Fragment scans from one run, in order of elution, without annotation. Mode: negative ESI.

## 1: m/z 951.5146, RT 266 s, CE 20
strong (>30%): 555.1899 951.5145
medium (5-30%): 540.1678 541.1672 554.1838 556.1918 557.1941 626.2036 627.2082 905.5092 906.5057
weak (<5%): 497.1841 542.1678 551.1931 553.1769 569.2028 628.2136 629.2238 907.5171

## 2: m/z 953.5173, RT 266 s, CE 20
strong (>30%): 555.1885 556.1910 951.5159 953.5168
medium (5-30%): 540.1660 541.1677 542.1664 554.1812 557.1910 558.1911 626.2045 627.2056 628.2136 629.2085 905.5126 906.5150 907.5199 908.5179
weak (<5%): 482.1590 497.1820 543.1663 551.1885 552.1955 553.1829 569.2007 909.5319

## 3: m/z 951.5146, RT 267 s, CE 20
strong (>30%): 555.1901 951.5141
medium (5-30%): 540.1669 541.1709 554.1830 556.1910 557.1932 626.2061 627.2092 628.2114 905.5080 906.5126 907.5153
weak (<5%): 497.1857 542.1677 550.1924 551.1935 553.1754 596.1945 629.2109 908.5175

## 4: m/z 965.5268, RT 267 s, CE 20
strong (>30%): 555.1874 965.5302
medium (5-30%): 540.1708 542.1696 554.1816 556.1921 557.1864 626.2153 627.2083 905.5032 907.5220
weak (<5%): 482.1487 495.1613 497.1914 541.1298 541.1901 550.1731 551.1910 553.1708 556.3073 557.2228 568.1942 569.2115 570.2101 596.2040 626.1768 628.2256 639.6994 906.5020

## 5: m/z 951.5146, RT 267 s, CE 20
strong (>30%): 555.1895 951.5139
medium (5-30%): 540.1668 541.1689 554.1821 556.1912 557.1912 626.2017 627.2079 628.2128 905.5123 906.5090 907.5120
weak (<5%): 497.1840 542.1676 551.1965 553.1764 629.2207

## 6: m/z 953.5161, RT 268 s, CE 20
strong (>30%): 555.1892 556.1928 951.5142 953.5182
medium (5-30%): 540.1683 541.1704 542.1707 554.1827 557.1918 558.1955 626.2047 627.2094 628.2153 629.2155 906.5143 907.5134 908.5231
weak (<5%): 497.1796 543.1731 551.1920 552.1976 553.1802 905.5131 909.5225

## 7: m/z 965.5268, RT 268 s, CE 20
strong (>30%): 555.1902 965.5283
medium (5-30%): 497.1787 523.1378 540.1744 541.1630 541.2819 554.1819 556.1879 557.1918 626.2034 627.1995 906.5162
weak (<5%): 482.1611 498.2016 508.1422 550.1914 553.1943 556.3931 569.2072 571.2054 594.1844 628.2065 628.9102 905.5326

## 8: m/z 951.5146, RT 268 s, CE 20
strong (>30%): 555.1911 951.5146
medium (5-30%): 540.1668 541.1712 554.1813 556.1935 557.1917 626.2038 627.2100 628.2139 905.5095 906.5092 907.5152
weak (<5%): 497.1863 542.1652 551.1963 552.1970 553.1783 629.2148 908.5201

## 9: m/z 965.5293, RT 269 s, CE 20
strong (>30%): 555.1841 965.5303
medium (5-30%): 385.9400 540.1804 541.1735 542.1893 554.1819 556.2037 557.1874 626.1951 627.2175 905.5150 906.5244
weak (<5%): 482.1557 497.2025 550.1774 553.1946 555.3517 626.2413 628.2075 906.6240

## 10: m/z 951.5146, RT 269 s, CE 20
strong (>30%): 555.1894 951.5145
medium (5-30%): 540.1675 541.1688 554.1823 556.1924 557.1899 626.2043 627.2079 628.2122 905.5128 906.5098 907.5155
weak (<5%): 542.1693 551.1956 552.1976 553.1775 629.2193

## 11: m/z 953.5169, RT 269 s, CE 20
strong (>30%): 555.1881 556.1926 951.5154 953.5167
medium (5-30%): 540.1663 541.1708 542.1705 553.1776 554.1821 557.1906 558.1931 626.2053 627.2080 628.2109 629.2131 906.5111 907.5137 908.5259
weak (<5%): 543.1769 551.1924 552.1960 596.1879 905.5102 909.5272

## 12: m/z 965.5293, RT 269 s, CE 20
strong (>30%): 555.1948 965.5200
medium (5-30%): 540.1720 541.1789 554.1767 556.2007 557.1936 626.2055 627.1982 905.5109 906.4664
weak (<5%): 495.3692 497.1862 539.1401 553.1738 556.1635 628.2102 893.5193 906.5074 907.5104

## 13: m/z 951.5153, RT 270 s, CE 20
strong (>30%): 555.1906 951.5164
medium (5-30%): 540.1667 541.1695 554.1852 556.1922 557.1933 626.2042 627.2138 628.2131 905.5121 906.5167 907.5165
weak (<5%): 497.1880 542.1706 551.1972 553.1766 629.2156

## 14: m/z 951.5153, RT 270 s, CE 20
strong (>30%): 555.1880 951.5131
medium (5-30%): 540.1648 541.1705 554.1821 556.1911 557.1926 626.2055 627.2098 628.2146 905.5094 906.5146
weak (<5%): 542.1642 551.1943 553.1790 907.5146 908.5275

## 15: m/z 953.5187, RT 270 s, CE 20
strong (>30%): 555.1887 556.1902 951.5127 953.5164
medium (5-30%): 540.1660 541.1671 542.1675 554.1833 557.1904 558.1926 626.2009 627.2079 628.2093 905.5071 906.5171 907.5148
weak (<5%): 495.1600 551.1927 552.1921 553.1835 629.2145 908.5173 909.5073

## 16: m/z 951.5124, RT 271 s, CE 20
strong (>30%): 555.1893 951.5134
medium (5-30%): 540.1680 541.1686 554.1829 556.1905 557.1899 626.2018 627.2070 628.2120 905.5078 906.5087 907.5172
weak (<5%): 542.1672 550.1860 551.1939 553.1771 629.2233

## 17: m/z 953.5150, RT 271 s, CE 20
strong (>30%): 555.1868 556.1893 951.5131 953.5148
medium (5-30%): 540.1674 541.1694 542.1662 554.1824 557.1929 626.2009 627.2057 628.2047 629.2111 906.5162 907.5060
weak (<5%): 498.1846 543.1732 552.1962 553.1733 558.1974 569.1942 905.5142 908.5083 909.5188

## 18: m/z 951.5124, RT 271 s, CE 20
strong (>30%): 555.1891 951.5131
medium (5-30%): 540.1666 541.1676 554.1829 556.1890 557.1891 626.2003 627.2106 628.2139 905.5071 906.5040 907.5144
weak (<5%): 542.1672 551.1905 553.1796 629.2158

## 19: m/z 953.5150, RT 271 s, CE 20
strong (>30%): 555.1880 556.1918 951.5122 953.5162
medium (5-30%): 540.1679 541.1679 542.1671 553.1746 554.1854 557.1924 558.1939 626.2005 627.2041 628.2078 629.2138 905.5016 906.5012 907.5089 908.5017
weak (<5%): 497.1859 498.1842 543.1709 551.1975 552.1924 568.2068 569.2006 596.1920

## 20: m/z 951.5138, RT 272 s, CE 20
strong (>30%): 555.1898 951.5155
medium (5-30%): 540.1683 541.1709 554.1783 556.1927 557.1881 626.2008 627.2068 628.2126 905.5090 906.5151
weak (<5%): 542.1741 550.1828 551.1978 552.1949 553.1707 629.2265 907.5165

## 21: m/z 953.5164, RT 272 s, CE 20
strong (>30%): 555.1860 556.1923 951.5170 953.5160
medium (5-30%): 540.1661 541.1744 542.1725 554.1874 557.1940 558.1916 626.2007 627.2103 628.2107 629.2185 905.5027 906.5132 907.5072
weak (<5%): 481.1581 482.1516 551.1804 553.1752 569.1812 630.2074 908.5128

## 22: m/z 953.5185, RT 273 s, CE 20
strong (>30%): 556.1867 951.5132 953.5187
medium (5-30%): 540.1652 541.1670 542.1632 554.1749 555.1836 557.1889 558.1927 627.2131 906.4974 907.5189
weak (<5%): 481.1595 551.1964 552.1988 557.3632 626.2077 628.2236 629.2059 905.5096 908.5065 951.7034

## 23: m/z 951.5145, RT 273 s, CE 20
strong (>30%): 555.1922 951.5150
medium (5-30%): 540.1583 541.1729 554.1717 556.1887 626.1943 627.2090 906.5079
weak (<5%): 109.8539 542.1716 553.1642 557.1859 558.1713 567.1839 569.1948 628.1979 830.4376 905.5123 907.5074

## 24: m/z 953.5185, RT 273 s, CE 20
strong (>30%): 555.1952 556.1889 951.5202 953.5118
medium (5-30%): 540.1699 541.1708 542.1718 554.1769 555.1414 557.1996 558.1899 626.2007 627.2028 628.2212 629.2105 906.5168 907.5043 908.5184
weak (<5%): 483.1665 493.1702 524.1460 524.1985 551.2018 569.2020 594.1519 905.5120

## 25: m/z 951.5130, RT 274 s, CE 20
strong (>30%): 555.1869 951.5156
medium (5-30%): 496.1754 540.1611 541.1549 542.1673 556.1854 627.2079 628.2203 905.5303 906.4993 907.5048
weak (<5%): 146.9435 284.1196 297.9197 497.1776 523.1663 551.1970 553.1728 553.2025 554.1352 554.1865 555.1135 557.1913 567.1721 586.1744 596.1970 612.1962 626.2232 907.5569 908.4808

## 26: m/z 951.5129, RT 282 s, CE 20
strong (>30%): 555.1894 951.5074
medium (5-30%): 540.1740 541.1601 554.1801 556.1933 557.1940 626.2008 627.2045 628.2183 905.4969 907.4993
weak (<5%): 522.8430 552.2109 553.1544 555.3047 568.1747 569.2195 609.2147

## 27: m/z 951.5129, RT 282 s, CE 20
strong (>30%): 555.1940 951.5183
medium (5-30%): 540.1719 541.1683 554.1819 556.1909 557.1898 626.1965 627.2062 628.2018 905.5011 906.5074 907.5119
weak (<5%): 367.3564 523.1468 540.1213 542.1768 551.1958 553.1691 568.1949

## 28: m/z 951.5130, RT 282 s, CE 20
strong (>30%): 555.1896 951.5120
medium (5-30%): 540.1655 541.1546 554.1886 556.1903 557.1953 626.1976 627.2083 628.2180 905.5098 907.4979
weak (<5%): 434.9963 496.1555 497.1953 541.3297 542.1639 551.1854 553.1755 567.1948 569.1982 627.3340 906.5024

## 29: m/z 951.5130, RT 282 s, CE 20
strong (>30%): 555.1873 951.5103
medium (5-30%): 540.1618 541.1647 554.1753 556.1957 557.1951 626.2057 627.2033 905.5154 906.4990 907.5153
weak (<5%): 543.1566 550.2028 553.1873 555.3772 569.2146 628.2083 908.5228

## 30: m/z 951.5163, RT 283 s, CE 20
strong (>30%): 555.1859 951.5084
medium (5-30%): 540.1638 541.1793 542.1717 554.1749 556.1865 557.1936 626.2051 627.2060 905.5034 906.5129
weak (<5%): 551.2180 553.1750 555.3171 569.2057 628.2123 629.2292 907.4501 907.5145

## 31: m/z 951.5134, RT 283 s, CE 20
strong (>30%): 555.1897 951.5154
medium (5-30%): 540.1611 541.1727 554.1762 556.1923 557.1930 626.2028 627.2047 628.2024 905.5101 906.5107 907.5063
weak (<5%): 542.1646 551.1877 553.1886 569.1888 570.2079 629.2144

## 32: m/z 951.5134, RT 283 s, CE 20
strong (>30%): 555.1926 951.5140
medium (5-30%): 540.1628 541.1691 554.1872 556.1927 557.1869 626.2028 627.2072 905.5150 907.5049
weak (<5%): 340.2175 542.1736 553.1785 568.1949 569.2058 628.2221 629.2252 906.5062 908.5099

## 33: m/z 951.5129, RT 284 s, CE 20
strong (>30%): 540.1653 555.1899 951.5112
medium (5-30%): 541.1660 554.1846 556.1874 557.1924 626.2007 627.1993 628.2032 905.5109 906.5122 907.4955
weak (<5%): 542.1674 552.1925 553.1726 608.6395 626.2310

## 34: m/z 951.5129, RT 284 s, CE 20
strong (>30%): 555.1896 951.5125
medium (5-30%): 540.1661 541.1679 554.1829 556.1906 557.1879 626.1937 627.2098 628.2104 905.5076 906.5140 907.5182
weak (<5%): 541.1908 542.1808 551.1907 553.1544 553.1863 556.2720 557.1546 571.2031 908.5066

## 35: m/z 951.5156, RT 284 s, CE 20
strong (>30%): 555.1893 951.5134
medium (5-30%): 540.1672 541.1724 554.1859 556.1932 557.1770 626.2066 627.2131 628.2078 905.5077 906.5078 907.5145
weak (<5%): 497.2101 537.1733 542.1719 551.1924 553.1613 556.4011 557.2145 569.2329 571.2031

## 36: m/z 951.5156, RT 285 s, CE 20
strong (>30%): 555.1873 951.5123
medium (5-30%): 540.1674 541.1702 553.1779 554.1796 556.1915 557.1948 626.1987 627.2067 905.5036 906.5073 907.5156
weak (<5%): 495.1765 542.1642 550.1922 551.1750 569.2023 570.2098 628.2073 629.2161 907.8922

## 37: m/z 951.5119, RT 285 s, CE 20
strong (>30%): 555.1847 951.5117
medium (5-30%): 540.1657 541.1705 542.1631 554.1815 556.1946 557.1888 626.2027 627.2053 905.4996 906.5105 907.5185
weak (<5%): 256.9654 541.5133 551.1980 552.2040 553.1552 557.2193 562.9493 569.2064 628.1895 628.2258

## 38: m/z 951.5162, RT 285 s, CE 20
strong (>30%): 555.1879 951.5143
medium (5-30%): 540.1599 541.1685 554.1808 556.1873 557.1981 569.2114 626.1953 627.2111 628.2274 905.5043 907.5151
weak (<5%): 550.1691 551.1865 553.1728 629.2236 906.5127 908.5398

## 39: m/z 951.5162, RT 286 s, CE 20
strong (>30%): 555.1900 951.5166
medium (5-30%): 540.1642 541.1642 554.1841 556.1913 557.1740 626.2085 905.5174 906.5035
weak (<5%): 497.1732 542.1725 553.1774 557.2098 567.1937 612.1768 627.2119 628.1934 628.2357 629.2222 907.5159

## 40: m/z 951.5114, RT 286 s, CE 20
strong (>30%): 555.1912 951.5120
medium (5-30%): 540.1655 541.1729 554.1807 556.1947 557.1903 626.2057 627.2118 905.5020 906.5116
weak (<5%): 542.1699 553.1703 554.2749 569.2228 628.2260 831.4066 907.5302

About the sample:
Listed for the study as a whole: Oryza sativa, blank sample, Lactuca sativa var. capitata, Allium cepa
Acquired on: Waters Xevo G2 Q-Tof
Run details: growth med: soil (Bonsol II, promix and vermiculite); tissue: leaf, stem; organism: Lactuca sativa var. capitata; cultivar: Furifurikka
Title: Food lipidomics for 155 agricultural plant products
